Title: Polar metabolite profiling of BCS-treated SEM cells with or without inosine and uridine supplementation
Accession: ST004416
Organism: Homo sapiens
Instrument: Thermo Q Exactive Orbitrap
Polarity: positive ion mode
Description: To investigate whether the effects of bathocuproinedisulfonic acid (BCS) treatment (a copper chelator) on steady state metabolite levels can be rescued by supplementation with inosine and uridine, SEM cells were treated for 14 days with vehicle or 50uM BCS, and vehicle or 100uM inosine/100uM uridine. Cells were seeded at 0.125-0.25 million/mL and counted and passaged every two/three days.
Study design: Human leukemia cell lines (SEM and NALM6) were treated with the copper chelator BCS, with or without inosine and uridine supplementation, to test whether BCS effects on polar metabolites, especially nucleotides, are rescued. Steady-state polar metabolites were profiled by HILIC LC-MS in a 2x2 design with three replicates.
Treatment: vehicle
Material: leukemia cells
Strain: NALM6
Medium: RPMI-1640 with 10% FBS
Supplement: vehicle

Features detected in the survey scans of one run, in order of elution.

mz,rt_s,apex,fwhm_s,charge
332.078,537,8.9e4,8,-
205.082,538,7.5e5,28,-
394.078,538,3.9e5,29,-
339.070,538,2.4e5,20,-
114.066,538,1.1e5,7,-
322.294,538,9.7e4,8,-
335.058,539,6.8e5,24,-
457.303,539,3.6e5,352,-
238.092,539,2.5e5,15,-
270.102,539,2.4e5,201,-
184.092,539,1.7e5,18,-
393.082,539,1.1e5,17,-
302.086,540,6.9e5,15,-
488.358,540,2.0e5,66,-
444.331,540,1.8e5,69,-
350.088,540,1.6e5,12,-
212.043,542,6.3e5,17,-
518.256,542,1.2e5,23,-
71.939,542,1.2e5,25,-
384.295,542,9.7e4,10,-
184.009,543,4.0e5,13,-
131.162,543,2.8e5,31,-
227.183,543,2.7e5,169,-
337.040,543,2.7e5,16,-
340.027,543,2.0e5,22,-
124.039,543,1.4e5,6,-
308.097,544,2.4e5,43,-
450.018,544,1.8e5,30,-
413.021,544,1.4e5,35,-
625.114,545,5.0e5,14,1
746.604,545,3.5e5,73,1
422.035,545,3.2e5,15,-
652.051,545,2.2e5,17,-
96.044,545,1.4e5,23,-
172.061,545,1.1e5,20,-
251.046,545,1.0e5,6,-
216.195,545,8.1e4,8,-
429.040,546,2.9e5,24,-
331.065,546,2.2e5,27,-
163.075,546,1.8e5,84,-
211.169,546,1.7e5,107,-
160.097,546,1.4e5,31,-
810.599,546,1.3e5,16,-
71.939,546,1.2e5,7,-
84.508,546,1.0e5,23,-
128.143,546,9.9e4,8,-
175.148,546,9.8e4,32,-
405.009,547,5.2e5,14,-
412.089,547,3.8e5,29,-
721.506,547,3.0e5,173,-
276.118,547,1.9e5,17,-
965.098,547,1.4e5,17,-
256.094,547,1.1e5,7,-
428.384,547,9.8e4,12,-
312.126,547,9.5e4,10,-
735.570,547,9.3e4,10,-
184.005,548,4.7e5,8,-
324.058,548,3.8e5,15,-
166.064,548,1.7e5,17,-
507.078,548,1.6e5,32,-
245.194,548,1.5e5,172,-
292.102,548,1.5e5,20,-
155.106,548,1.5e5,10,-
209.154,548,1.2e5,192,-
166.086,548,1.1e5,15,-
433.331,548,1.1e5,24,-
182.081,548,8.8e4,6,-
260.053,550,5.9e5,14,-
187.080,550,2.6e5,14,-
663.453,550,2.3e5,105,-
198.149,550,2.1e5,120,-
364.056,550,1.9e5,39,-
329.005,550,1.9e5,144,-
379.027,550,1.7e5,14,-
267.083,550,1.4e5,17,-
415.084,550,1.3e5,21,-
70.065,550,1.2e5,37,-
221.066,550,9.3e4,6,-
158.154,551,6.4e5,225,-
615.153,551,4.9e5,14,-
229.199,551,2.8e5,202,-
173.201,551,2.6e5,239,-
198.185,551,2.1e5,117,-
703.573,551,1.8e5,52,-
124.039,551,1.6e5,39,-
570.457,551,1.1e5,9,-
242.175,551,8.8e4,12,-
255.064,552,8.5e5,15,-
98.984,552,5.8e5,23,-
722.508,552,1.9e5,137,-
150.027,552,1.8e5,216,-
164.143,552,1.8e5,178,-
312.114,552,1.7e5,32,-
171.005,552,1.5e5,7,-
392.118,552,1.4e5,21,-
351.092,552,1.4e5,35,-
159.029,552,1.3e5,23,-
526.432,552,1.3e5,45,-
230.175,552,1.1e5,38,-
142.123,552,1.0e5,28,-
164.128,552,1.0e5,9,-
203.066,552,9.3e4,8,-
213.159,552,9.1e4,5,-
365.105,553,3.5e5,30,-
126.055,553,3.4e5,21,-
417.044,553,2.6e5,35,-
424.089,553,2.5e5,20,-
758.567,553,2.5e5,77,-
718.573,553,2.4e5,62,-
184.090,553,2.1e5,41,-
266.087,553,2.1e5,34,-
347.097,553,1.7e5,20,-
380.118,553,1.6e5,34,-
100.039,553,1.5e5,38,-
414.124,553,1.3e5,10,-
414.059,553,1.3e5,39,-
488.124,553,1.2e5,29,-
411.092,553,1.2e5,20,-
350.326,553,1.1e5,12,-
330.103,553,9.5e4,32,-
206.066,554,4.6e5,38,-
490.140,554,2.5e5,22,-
418.119,554,2.3e5,14,-
194.085,554,2.1e5,173,-
274.092,554,1.6e5,18,-
188.092,554,1.5e5,160,-
111.008,554,1.4e5,27,-
326.079,554,1.3e5,9,-
720.588,554,1.2e5,9,-
118.050,554,1.1e5,13,-
280.162,554,1.1e5,163,-
263.076,555,7.9e5,32,-
233.065,555,7.1e5,16,-
348.070,555,3.4e5,34,-
243.050,555,2.6e5,50,-
323.060,555,1.9e5,33,-
442.037,555,1.2e5,5,-
481.099,555,1.2e5,25,-
137.046,557,8.0e5,16,-
132.029,557,5.5e5,18,-
215.055,557,4.5e5,14,-
757.087,557,3.6e5,14,-
271.044,557,2.6e5,25,-
197.045,557,1.6e5,22,-
444.134,557,1.4e5,59,-
759.570,557,1.3e5,16,-
307.065,558,8.3e5,38,-
325.076,558,8.0e5,22,-
234.030,558,7.5e5,17,-
157.013,558,7.1e5,14,-
215.016,558,6.0e5,18,-
235.092,558,4.6e5,23,-
245.065,558,4.5e5,28,-
314.107,558,3.4e5,41,-
381.042,558,3.2e5,30,-
90.091,558,2.8e5,167,-
277.139,558,1.7e5,13,-
167.034,558,1.5e5,31,-
123.080,558,1.2e5,25,-
449.090,558,1.1e5,49,-
201.039,558,9.4e4,14,-
129.018,559,7.3e5,27,-
128.034,559,6.8e5,36,-
175.024,559,4.5e5,16,-
190.034,559,3.8e5,36,-
211.045,559,3.8e5,13,-
215.066,559,3.1e5,20,-
193.034,559,2.8e5,15,-
113.023,559,2.5e5,22,-
425.053,559,2.3e5,17,-
214.180,559,2.2e5,176,-
173.056,559,1.5e5,28,-
256.030,559,1.4e5,25,-
110.024,559,1.3e5,10,-
436.108,559,1.3e5,14,-
583.092,559,1.1e5,14,-
438.095,559,1.1e5,32,-
380.099,559,9.0e4,9,-
384.077,560,8.1e5,5,-
446.094,560,7.9e5,13,-
407.042,560,7.5e5,6,-
275.087,560,4.9e5,20,-
187.071,560,3.8e5,14,-
386.092,560,3.5e5,7,-
235.056,560,2.6e5,30,-
371.036,560,2.3e5,13,-
291.082,560,1.6e5,16,-
462.054,560,1.5e5,8,-
368.082,560,1.5e5,17,-
97.028,560,1.5e5,39,-
394.352,560,1.2e5,93,-
207.061,560,1.1e5,9,-
255.047,560,1.1e5,13,-
172.116,560,9.4e4,13,-
225.039,560,9.1e4,10,-
146.045,561,6.2e5,28,-
336.326,561,3.0e5,168,-
164.055,561,2.5e5,27,-
235.031,561,2.0e5,16,-
144.029,561,1.9e5,37,-
445.097,561,1.7e5,15,-
415.028,561,1.6e5,20,-
126.019,561,1.3e5,14,-
140.034,561,1.1e5,88,-
172.141,561,9.3e4,158,-
300.092,561,8.0e4,13,-
208.045,562,6.2e5,29,-
433.039,562,6.0e5,18,-
214.091,562,5.6e5,186,-
451.050,562,5.5e5,18,-
249.045,562,4.8e5,17,-
366.072,562,4.5e5,25,1
249.000,562,3.4e5,21,-
216.050,562,3.1e5,17,-
285.094,562,3.0e5,190,-
335.097,562,3.0e5,29,-
175.043,562,2.6e5,29,-
427.087,562,2.4e5,22,-
190.107,562,2.0e5,116,-
189.039,562,1.6e5,17,-
379.086,562,1.6e5,31,-
210.050,562,1.2e5,15,-
147.029,562,1.1e5,14,-
199.144,562,1.0e5,46,-
174.998,562,9.9e4,8,-
306.082,562,9.8e4,10,-
214.082,562,9.6e4,10,-
253.067,562,9.3e4,13,-
384.295,562,8.1e4,19,-
432.042,563,1.8e5,15,-
197.056,563,1.3e5,20,-
450.053,563,1.2e5,13,-
231.061,563,9.7e4,9,-
248.076,565,5.9e5,16,-
262.103,565,5.6e5,21,-
472.129,565,3.3e5,37,-
477.085,565,2.4e5,61,-
255.008,565,2.3e5,38,-
375.090,565,2.2e5,44,-
426.124,565,1.7e5,62,-
473.032,565,1.5e5,15,-
200.164,565,1.4e5,183,-
214.071,565,1.3e5,20,-
237.196,565,9.4e4,8,-
204.050,566,6.5e5,14,-
234.061,566,2.4e5,36,-
74.060,566,1.6e5,129,-
203.055,566,1.5e5,12,-
332.045,566,1.4e5,32,-
524.106,566,1.4e5,39,-
426.068,566,9.5e4,8,-
175.148,566,7.7e4,8,-
328.109,566,7.2e4,9,-
361.076,567,1.8e5,21,-
283.078,567,1.8e5,50,-
449.034,567,1.6e5,14,-
172.024,567,1.2e5,105,-
310.310,567,1.2e5,9,-
389.070,567,1.1e5,28,-
526.432,567,1.0e5,12,-
219.050,567,9.1e4,21,-
156.102,567,8.8e4,42,-
288.071,568,5.2e5,15,-
314.074,568,5.2e5,15,-
444.079,568,1.9e5,10,-
219.057,568,1.9e5,59,-
379.027,568,1.7e5,26,-
168.029,568,1.1e5,12,-
774.598,568,1.1e5,14,-
318.081,568,1.0e5,7,-
158.045,568,1.0e5,35,-
214.099,568,1.0e5,13,-
160.097,568,8.9e4,38,-
735.571,568,8.7e4,5,-
163.112,569,1.1e5,15,-
264.071,570,2.9e5,42,-
236.076,570,2.5e5,32,-
232.140,570,1.1e5,14,-
813.683,570,1.1e5,20,-
537.192,570,8.4e4,12,-
391.086,572,1.7e5,44,-
141.041,572,1.3e5,15,-
142.050,572,1.1e5,17,-
123.080,572,1.1e5,97,-
400.305,572,1.0e5,12,-
128.107,572,8.8e4,16,-
548.504,572,8.6e4,17,-
221.077,573,5.7e5,16,-
353.107,573,2.0e5,42,-
186.062,573,1.9e5,17,-
410.373,573,1.5e5,309,-
187.021,573,1.5e5,15,-
209.003,573,1.4e5,23,-
344.228,573,1.1e5,8,-
429.063,573,1.1e5,13,-
216.196,573,8.3e4,8,-
359.101,574,1.5e5,35,-
305.268,574,8.0e4,6,-
243.026,575,3.0e5,28,-
212.032,575,9.5e4,13,-
396.394,575,9.3e4,27,-
320.067,575,8.7e4,27,-
163.133,575,8.7e4,9,-
319.161,575,8.2e4,9,-
388.086,575,7.7e4,12,-
144.138,576,7.2e4,8,-
303.068,577,2.0e5,19,-
190.050,577,1.4e5,282,-
401.070,577,1.1e5,52,-
290.145,577,1.0e5,13,-
231.061,577,1.0e5,16,-
371.315,577,8.8e4,27,-
433.331,577,8.3e4,33,-
370.331,577,6.5e4,13,-
357.055,579,5.5e5,13,-
184.049,579,4.1e5,21,-
338.076,579,3.7e5,19,-
248.087,579,3.5e5,22,-
283.018,579,3.4e5,24,-
246.061,579,2.0e5,43,-
235.112,579,1.2e5,23,-
264.047,579,1.0e5,22,-
145.049,579,9.9e4,12,-
759.570,579,9.6e4,16,-
433.095,580,2.5e5,73,-
166.086,580,9.3e4,111,-
570.457,580,9.3e4,9,-
183.102,580,7.5e4,28,-
106.086,581,8.6e4,105,-
431.079,582,1.9e5,41,-
319.063,583,6.4e5,51,-
667.121,583,1.2e5,12,-
508.073,584,8.5e5,5,-
276.071,584,8.4e5,5,-
365.082,584,8.0e5,8,-
384.076,584,7.9e5,8,-
294.081,584,6.9e5,24,-
386.092,584,6.8e5,5,-
454.118,584,6.5e5,5,-
333.044,584,6.0e5,5,-
214.071,584,6.0e5,5,-
242.066,584,5.9e5,6,-
339.103,584,5.3e5,8,-
350.071,584,4.8e5,8,-
167.074,584,4.6e5,5,-
185.092,584,3.7e5,8,-
220.081,584,3.7e5,7,-
167.082,584,3.6e5,13,-
312.092,584,3.2e5,41,-
164.103,584,2.9e5,5,-
405.113,584,2.7e5,6,-
390.102,584,2.6e5,6,-
407.043,584,2.6e5,5,-
129.066,584,2.5e5,6,-
196.060,584,2.5e5,6,-
203.066,584,2.4e5,10,-
442.118,584,2.1e5,71,-
218.066,584,1.4e5,63,-
283.175,584,1.3e5,31,-
164.128,584,1.3e5,51,-
163.079,584,1.1e5,9,-
344.227,584,9.4e4,8,-
247.042,585,9.5e4,21,-
353.324,585,6.5e4,8,-
214.032,587,3.6e5,52,-
868.137,587,1.2e5,21,-
492.008,587,1.1e5,22,-
384.295,587,7.5e4,9,-
163.050,587,6.3e4,6,-
230.027,588,3.3e5,46,-
234.077,588,2.8e5,38,-
245.026,588,2.3e5,16,-
373.074,588,1.4e5,52,-
361.037,588,1.2e5,19,-
449.337,588,9.7e4,48,-
159.157,588,7.8e4,22,-
322.295,588,7.4e4,28,-
317.047,589,8.2e5,17,1
447.074,589,2.4e5,43,-
460.110,589,1.2e5,59,-
482.113,589,6.8e4,8,-
138.019,589,6.4e4,5,-
142.948,589,6.2e4,12,-
184.066,590,3.6e5,17,-
442.100,590,2.2e5,41,-
333.021,590,1.5e5,17,-
261.037,590,1.2e5,23,-
387.070,590,8.4e4,7,-
198.097,590,7.2e4,9,-
262.139,590,7.1e4,9,-
244.079,591,3.6e5,13,-
598.000,591,2.2e5,34,-
223.075,591,2.1e5,24,-
389.130,591,2.1e5,14,-
428.384,591,1.2e5,304,-
290.057,591,1.0e5,12,-
242.175,591,9.4e4,15,-
189.196,591,9.4e4,104,-
143.045,591,7.6e4,23,-
152.057,591,6.5e4,8,-
